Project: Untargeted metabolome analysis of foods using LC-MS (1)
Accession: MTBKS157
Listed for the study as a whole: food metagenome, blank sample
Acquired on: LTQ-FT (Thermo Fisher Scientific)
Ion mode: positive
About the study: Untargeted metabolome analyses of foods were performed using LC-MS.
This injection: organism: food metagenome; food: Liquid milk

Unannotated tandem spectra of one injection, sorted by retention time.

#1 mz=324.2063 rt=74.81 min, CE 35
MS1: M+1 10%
Ion m/z   Intensity
212.124   3.1
268.146   100.0

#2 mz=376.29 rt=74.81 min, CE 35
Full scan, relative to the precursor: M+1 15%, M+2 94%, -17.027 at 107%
Ion m/z   Intensity
164.976   21.7
196.941   13.2
207.103   10.9
215.071   11.8
263.137   7.7
265.063   9.6
283.190   7.9
298.787   10.8
301.982   6.6
304.333   6.5
317.018   14.8
327.037   62.9
340.361   17.7
341.218   24.7
358.047   49.3
359.141   100.0
361.434   7.9
367.318   10.4

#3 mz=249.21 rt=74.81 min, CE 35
Ion m/z   Intensity
114.893   24.6
135.044   2.8
172.950   100.0
188.887   8.5
208.122   2.1
230.822   14.8

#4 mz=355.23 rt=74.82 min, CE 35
Ion m/z   Intensity
161.107   2.3
223.187   2.0
225.154   3.0
241.068   3.8
295.264   2.1
313.786   13.7
319.922   3.5
332.167   3.5
337.319   100.0

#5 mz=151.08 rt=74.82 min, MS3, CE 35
Ion m/z   Intensity
107.149   100.0

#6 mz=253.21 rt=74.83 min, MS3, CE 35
Ion m/z   Intensity
184.799   100.0

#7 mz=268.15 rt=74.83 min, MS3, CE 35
Ion m/z   Intensity
212.079   100.0
252.185   6.8

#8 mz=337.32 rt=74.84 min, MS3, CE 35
Ion m/z   Intensity
99.941    19.9
144.852   31.2
155.045   14.1
160.806   20.2
195.063   38.4
209.043   8.5
211.211   32.9
227.010   50.8
229.239   11.2
239.069   100.0
241.366   59.1
243.239   22.1
269.336   48.2
295.233   32.7
309.272   85.7
319.182   61.5

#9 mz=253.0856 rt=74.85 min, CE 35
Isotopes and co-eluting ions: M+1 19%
Ion m/z   Intensity
109.001   6.3
129.124   9.0
136.901   7.3
150.999   100.0
151.888   9.4
153.176   3.2
166.958   5.2
169.079   8.4
178.796   3.3
183.112   6.6
225.040   13.6
237.956   38.5
251.167   2.0

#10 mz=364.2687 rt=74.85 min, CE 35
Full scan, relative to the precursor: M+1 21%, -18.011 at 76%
Ion m/z   Intensity
119.158   24.8
132.926   20.8
139.126   20.7
148.941   14.9
153.130   12.6
164.988   29.4
173.210   16.4
202.928   19.7
233.170   25.7
245.271   17.9
275.108   32.2
278.808   17.1
305.124   100.0
319.997   53.1
328.663   17.1
333.333   14.9
346.319   92.5
347.194   70.8

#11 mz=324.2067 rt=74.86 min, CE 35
Ion m/z   Intensity
212.128   3.5
268.160   100.0

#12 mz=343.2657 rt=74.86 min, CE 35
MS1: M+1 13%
Ion m/z   Intensity
307.175   6.5
325.281   100.0
